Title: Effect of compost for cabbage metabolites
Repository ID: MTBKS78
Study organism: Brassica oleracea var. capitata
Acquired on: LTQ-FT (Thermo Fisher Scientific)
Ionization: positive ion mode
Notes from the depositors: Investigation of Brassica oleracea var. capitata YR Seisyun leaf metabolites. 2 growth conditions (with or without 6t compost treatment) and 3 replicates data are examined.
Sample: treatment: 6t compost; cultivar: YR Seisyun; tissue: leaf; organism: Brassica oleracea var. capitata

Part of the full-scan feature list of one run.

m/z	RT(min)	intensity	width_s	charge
189.020	36.57	9.2e3	14	-
381.035	36.60	4.0e4	42	-
294.111	36.60	3.1e4	11	-
127.045	36.63	2.4e4	13	-
127.043	36.65	3.3e4	10	-
495.113	36.65	2.3e4	25	-
126.541	36.68	4.5e4	12	-
252.583	36.68	4.0e4	10	-
506.176	36.68	3.4e4	8	-
551.852	36.68	3.0e4	10	-
188.019	36.68	2.7e4	16	-
377.032	36.68	2.0e4	153	-
505.178	36.71	4.0e4	10	-
1126.687	36.71	2.8e4	18	-
223.547	36.71	2.5e4	20	-
253.075	36.71	2.1e4	16	-
253.098	36.71	1.9e4	11	-
252.578	36.74	2.3e4	10	-
308.000	36.74	2.3e4	40	-
189.016	36.74	1.7e4	69	-
249.206	36.76	2.8e4	10	-
117.590	36.76	1.9e4	25	-
610.273	36.79	2.0e4	46	-
377.038	36.82	3.1e4	25	-
726.326	36.82	1.9e4	52	-
117.590	36.85	1.4e4	32	-
1495.770	36.88	2.3e4	34	-
189.019	36.90	1.1e4	21	-
833.500	36.90	7.6e3	23	-
380.039	36.93	1.5e4	10	-
726.345	36.96	1.1e4	16	-
518.307	36.99	1.1e4	9	-
304.644	36.99	8.6e3	14	-
810.954	37.02	9.6e3	49	-
1124.722	37.05	1.2e4	31	-
559.363	37.14	9.0e3	11	-
609.235	37.14	8.9e3	46	-
239.212	37.14	7.3e3	13	-
309.997	37.17	1.9e4	16	-
476.277	37.20	2.5e4	11	-
315.093	37.20	1.5e4	45	-
235.185	37.20	8.2e3	22	-
188.019	37.23	2.1e4	33	-
389.111	37.23	1.3e4	73	-
304.646	37.23	1.1e4	20	-
224.185	37.23	1.0e4	20	-
405.209	37.23	1.0e4	26	-
1124.757	37.23	9.4e3	15	-
380.041	37.29	1.6e4	16	-
189.017	37.29	1.3e4	44	-
125.347	37.29	1.1e4	7	-
1119.765	37.29	9.3e3	29	-
540.593	37.32	1.5e4	47	-
379.044	37.32	1.1e4	29	-
641.270	37.35	1.8e4	7	-
541.615	37.35	1.2e4	22	-
236.177	37.35	8.2e3	34	-
611.275	37.35	8.1e3	17	-
223.544	37.41	1.2e4	20	-
727.329	37.41	1.2e4	35	-
382.029	37.44	2.3e4	22	-
633.375	37.44	1.1e4	51	-
117.590	37.44	1.1e4	19	-
1118.764	37.44	9.8e3	66	-
309.997	37.47	1.8e4	23	-
726.345	37.47	1.5e4	19	-
695.464	37.51	1.2e4	30	-
1101.736	37.51	1.0e4	20	-
253.088	37.51	7.4e3	15	-
308.000	37.54	2.2e4	32	-
189.018	37.57	1.5e4	17	-
518.307	37.57	9.0e3	15	-
381.035	37.60	3.4e4	35	-
545.943	37.60	1.4e4	13	-
470.357	37.63	3.3e4	256	-
235.185	37.63	9.2e3	14	-
625.275	37.67	2.1e4	197	-
811.878	37.67	8.3e3	29	-
249.206	37.73	1.9e4	19	-
405.196	37.76	1.3e4	216	-
345.282	37.76	8.1e3	38	-
559.363	37.76	7.8e3	16	-
308.000	37.80	2.1e4	18	-
610.305	37.80	1.0e4	52	-
382.029	37.83	2.6e4	28	-
833.500	37.83	1.0e4	118	-
1101.765	37.83	9.3e3	26	-
811.899	37.83	7.9e3	18	-
266.232	37.86	4.8e4	32	-
599.409	37.86	3.1e4	16	-
249.206	37.86	2.1e4	14	-
117.590	37.90	1.2e4	51	-
377.046	37.90	9.3e3	33	-
405.209	37.90	8.4e3	16	-
810.938	37.93	1.6e4	139	-
315.093	37.93	1.3e4	26	-
223.549	37.93	1.2e4	28	-
695.465	37.93	1.0e4	14	-
327.271	37.96	9.6e3	39	-
309.997	38.00	1.9e4	36	-
726.377	38.00	9.3e3	8	-
1102.739	38.00	9.0e3	22	-
847.532	38.03	9.7e3	14	-
640.287	38.03	9.0e3	12	-
188.019	38.06	2.4e4	36	-
188.016	38.06	2.3e4	75	-
1123.749	38.06	9.5e3	26	-
561.826	38.06	8.9e3	16	-
235.186	38.06	7.6e3	10	-
628.194	38.10	8.3e3	20	-
304.641	38.13	2.3e4	386	-
1495.763	38.13	1.8e4	69	-
540.622	38.13	1.2e4	38	-
603.365	38.16	1.5e4	50	-
733.466	38.16	8.2e3	12	-
811.376	38.20	1.8e4	197	-
609.235	38.20	1.0e4	30	-
223.547	38.20	9.3e3	18	-
579.270	38.20	9.1e3	18	-
308.000	38.23	2.3e4	22	-
188.019	38.23	2.2e4	36	-
380.038	38.23	1.8e4	8	-
315.093	38.23	1.7e4	26	-
615.404	38.26	3.4e4	14	-
493.117	38.26	1.7e4	54	-
608.268	38.26	1.0e4	8	-
610.273	38.29	1.9e4	28	1
818.913	38.29	1.8e4	58	-
541.614	38.29	1.7e4	24	-
1146.753	38.29	1.1e4	34	1
343.266	38.29	1.0e4	54	-
726.378	38.29	9.5e3	10	-
224.185	38.33	1.4e4	89	-
379.043	38.33	1.1e4	48	-
235.173	38.33	8.4e3	97	-
253.086	38.36	4.3e4	10	-
810.436	38.36	1.7e4	180	-
142.097	38.36	7.9e3	20	-
612.208	38.39	1.6e4	84	-
727.329	38.39	1.1e4	86	-
834.910	38.39	9.1e3	12	-
304.646	38.39	9.0e3	40	-
694.452	38.43	1.0e4	32	-
198.185	38.43	1.0e4	16	-
1124.722	38.49	1.3e4	52	-
707.434	38.49	9.3e3	30	-
727.349	38.49	8.6e3	24	-
189.019	38.49	8.1e3	10	-
382.029	38.53	2.4e4	16	-
188.016	38.53	2.2e4	26	-
561.842	38.53	9.8e3	140	-
253.087	38.56	4.3e4	12	-
249.206	38.56	2.3e4	22	-
345.282	38.56	1.2e4	38	-
405.447	38.56	1.1e4	119	-
684.467	38.56	1.1e4	66	-
188.021	38.56	9.6e3	22	-
559.865	38.56	7.7e3	12	-
381.035	38.60	3.2e4	16	-
620.392	38.60	1.0e4	28	-
378.017	38.60	7.9e3	40	-
382.029	38.63	2.5e4	18	-
850.544	38.63	1.6e4	42	-
308.000	38.66	2.4e4	38	-
189.017	38.66	1.2e4	26	-
376.021	38.66	7.4e3	20	-
266.232	38.70	4.7e4	40	-
315.092	38.70	1.1e4	8	-
540.622	38.70	7.6e3	16	-
541.615	38.73	1.5e4	18	-
117.589	38.73	1.2e4	52	-
633.376	38.76	1.2e4	28	-
389.110	38.76	8.5e3	12	-
478.292	38.86	2.8e4	14	-
188.019	38.86	2.3e4	28	-
249.206	38.86	1.9e4	8	-
811.879	38.86	8.2e3	46	-
449.265	38.89	8.5e3	20	-
304.646	38.93	9.6e3	34	-
382.029	38.96	2.3e4	10	-
304.645	38.96	9.7e3	26	-
671.464	38.96	9.2e3	12	-
609.237	38.96	7.4e3	28	-
309.997	38.99	1.8e4	26	-
480.157	38.99	1.2e4	18	-
311.994	38.99	8.0e3	16	-
1125.604	38.99	7.5e3	26	-
551.351	39.03	3.7e4	276	-
655.396	39.03	1.4e4	100	-
1119.768	39.03	8.5e3	12	-
405.209	39.03	7.8e3	46	-
377.046	39.06	1.2e4	28	-
308.000	39.09	2.5e4	18	-
249.206	39.09	1.9e4	24	-
117.590	39.09	1.1e4	32	-
189.018	39.13	1.7e4	40	-
545.943	39.13	1.1e4	68	-
810.454	39.13	9.9e3	112	2
715.455	39.13	9.2e3	44	-
117.591	39.13	8.3e3	16	-
1218.773	39.19	1.2e4	28	-
378.019	39.19	1.0e4	20	-
376.020	39.19	9.0e3	8	-
609.238	39.19	8.9e3	38	-
189.015	39.23	1.5e4	46	-
315.093	39.23	1.4e4	62	-
189.018	39.23	1.3e4	18	-
376.287	39.23	1.0e4	10	-
381.035	39.26	3.7e4	18	-
382.029	39.26	2.6e4	16	-
380.040	39.26	1.6e4	18	-
608.268	39.26	1.1e4	26	-
615.404	39.30	1.2e4	20	-
345.282	39.30	1.1e4	28	-
239.211	39.33	7.6e3	10	-
379.044	39.33	7.5e3	18	-
382.029	39.36	2.9e4	10	-
249.206	39.36	1.7e4	32	-
338.341	39.36	1.7e4	26	-
540.623	39.36	1.2e4	22	-
1150.612	39.36	1.1e4	16	-
188.021	39.36	9.4e3	12	-
189.019	39.36	8.4e3	14	-
559.341	39.36	7.4e3	22	-
117.589	39.40	1.1e4	38	-
188.016	39.43	2.3e4	70	-
1121.731	39.46	1.8e4	50	-
559.363	39.46	9.4e3	74	-
381.035	39.49	3.7e4	48	-
478.292	39.49	3.0e4	10	-
223.545	39.49	1.3e4	26	-
405.459	39.49	8.3e3	18	-
308.000	39.53	2.3e4	28	-
188.020	39.53	1.9e4	18	-
1124.722	39.53	1.2e4	56	-
338.341	39.56	2.1e4	18	-
309.997	39.56	1.7e4	40	-
343.266	39.56	1.2e4	76	-
405.447	39.56	9.4e3	24	-
383.367	39.59	1.9e4	92	-
304.646	39.59	1.0e4	20	-
609.315	39.59	7.6e3	14	-
640.287	39.59	7.3e3	20	-
683.464	39.63	2.3e4	172	-
540.604	39.63	1.4e4	12	-
715.455	39.63	8.4e3	16	-
1134.744	39.63	8.2e3	16	-
561.818	39.63	8.1e3	20	-
341.251	39.63	7.5e3	18	-
850.544	39.66	1.5e4	38	-
493.117	39.66	1.4e4	42	-
541.615	39.66	1.2e4	40	-
833.473	39.69	9.9e3	40	-
253.081	39.69	8.5e3	26	-
1104.705	39.73	1.6e4	124	-
224.185	39.73	1.1e4	34	-
834.406	39.73	7.8e3	20	-
223.541	39.76	9.5e3	20	-
338.341	39.79	3.0e4	18	-
188.019	39.79	2.2e4	52	-
266.228	39.79	9.8e3	38	-
405.447	39.79	8.6e3	14	-
304.645	39.79	7.9e3	20	-
389.111	39.83	1.5e4	149	-
469.339	39.83	1.1e4	46	-
694.453	39.83	1.1e4	36	-
188.021	39.86	1.8e4	26	-
1101.765	39.89	8.4e3	46	-
376.021	39.89	8.2e3	84	-
309.997	39.92	2.5e4	28	-
684.467	39.92	1.5e4	52	-
540.927	39.92	1.0e4	42	-
1101.617	39.96	1.4e4	230	-
304.645	39.96	1.0e4	34	-
117.590	39.96	9.6e3	8	-
266.232	39.99	3.7e4	33	-
376.287	39.99	9.4e3	48	-
693.417	39.99	8.5e3	8	-
338.341	40.02	3.4e4	24	1
308.000	40.02	2.7e4	26	-
188.019	40.02	2.2e4	46	-
1118.646	40.02	2.2e4	223	1
253.086	40.06	2.9e4	54	-
1495.767	40.09	1.7e4	88	-
811.902	40.09	1.3e4	38	-
235.165	40.09	8.0e3	14	-
235.185	40.09	7.9e3	96	-
377.047	40.09	7.6e3	16	-
727.330	40.09	7.4e3	8	-
834.521	40.12	1.9e4	68	-
561.818	40.12	9.1e3	24	-
376.305	40.22	3.1e4	10	-
379.044	40.22	1.1e4	14	-
381.035	40.29	3.2e4	24	-
249.206	40.29	1.7e4	41	-
315.093	40.29	1.5e4	15	-
223.545	40.29	1.2e4	56	-
833.500	40.32	1.0e4	30	-
198.185	40.32	9.2e3	72	-
1125.608	40.35	8.7e3	28	-
308.000	40.39	2.2e4	15	-
647.392	40.39	1.3e4	55	-
189.019	40.39	1.0e4	15	-
684.467	40.39	7.5e3	11	-
1123.717	40.42	2.2e4	59	-
309.997	40.42	1.8e4	26	-
540.623	40.42	9.3e3	20	-
341.250	40.45	1.1e4	15	-
609.236	40.45	1.1e4	40	-
446.253	40.48	3.9e4	7	-
432.225	40.48	3.5e4	12	1
480.157	40.48	1.5e4	63	-
532.272	40.48	1.4e4	12	-
1023.418	40.48	1.1e4	9	-
405.447	40.48	9.6e3	33	-
216.115	40.48	8.2e3	7	-
338.341	40.51	4.4e4	23	-
376.305	40.51	4.1e4	9	-
867.373	40.51	2.8e4	7	-
299.149	40.51	2.7e4	9	-
382.029	40.51	2.6e4	14	-
216.119	40.51	1.8e4	11	-
189.018	40.51	1.4e4	24	-
1124.752	40.51	7.8e3	42	-
266.228	40.51	7.8e3	32	-
253.086	40.54	3.1e4	16	-
794.235	40.54	2.5e4	11	-
460.269	40.54	1.9e4	14	-
846.395	40.54	1.9e4	11	-
790.225	40.54	1.3e4	9	-
437.193	40.54	1.3e4	7	-
415.221	40.54	1.1e4	7	-
1101.766	40.54	1.1e4	59	1
377.047	40.54	9.8e3	32	-
532.347	40.57	2.4e4	9	-
792.199	40.57	1.3e4	14	-
715.454	40.57	1.2e4	75	-
1118.764	40.60	1.2e4	73	-
559.363	40.60	1.1e4	38	-
117.589	40.62	1.3e4	40	-
223.548	40.62	1.2e4	9	-
117.590	40.62	1.2e4	57	-
811.900	40.62	1.0e4	13	-
469.339	40.62	9.5e3	19	-
792.261	40.62	8.4e3	18	-
189.015	40.65	1.5e4	32	-
561.818	40.65	8.0e3	11	-
308.000	40.69	2.4e4	25	-
189.018	40.69	1.4e4	14	-
304.646	40.69	8.9e3	50	-
693.417	40.69	7.4e3	17	-
811.441	40.69	7.4e3	42	-
391.284	40.69	7.4e3	21	-
188.019	40.72	2.2e4	30	-
376.287	40.72	9.4e3	27	-
327.271	40.75	1.5e4	50	-
641.270	40.75	1.4e4	133	-
253.086	40.82	3.1e4	29	-
382.029	40.82	2.8e4	20	-
309.997	40.82	1.7e4	17	-
304.636	40.82	1.2e4	59	-
1119.766	40.82	1.1e4	21	-
249.206	40.85	1.7e4	31	-
612.208	40.85	1.6e4	16	-
188.016	40.89	2.4e4	32	-
383.367	40.89	2.2e4	91	-
1124.722	40.89	1.7e4	73	-
189.018	40.89	1.5e4	46	-
1104.706	40.89	1.4e4	48	-
379.044	40.89	1.1e4	43	-
620.392	40.89	1.0e4	19	-
493.116	40.89	9.0e3	10	-
359.261	40.89	8.8e3	86	-
1119.645	40.92	1.3e4	17	-
339.345	40.95	1.7e4	55	-
810.454	40.95	1.2e4	79	2
555.175	40.95	1.0e4	29	-
188.019	41.05	2.2e4	19	-
269.814	41.05	1.1e4	15	-
304.646	41.05	8.9e3	15	-
189.015	41.08	1.7e4	31	-
223.545	41.08	1.2e4	37	-
1102.770	41.08	7.8e3	15	-
381.035	41.11	3.4e4	10	-
311.995	41.11	1.3e4	23	-
728.366	41.11	1.2e4	23	-
405.447	41.11	9.3e3	35	-
1125.609	41.11	7.9e3	25	-
309.997	41.14	2.1e4	41	-
341.250	41.14	1.3e4	109	-
541.281	41.17	4.2e4	82	-
253.086	41.17	2.9e4	15	-
495.114	41.17	1.9e4	33	-
338.334	41.17	1.1e4	95	-
304.646	41.17	1.1e4	10	-
339.345	41.21	2.2e4	17	-
655.397	41.21	1.4e4	73	-
376.021	41.21	1.1e4	74	-
382.029	41.24	2.5e4	21	-
540.603	41.24	1.3e4	27	-
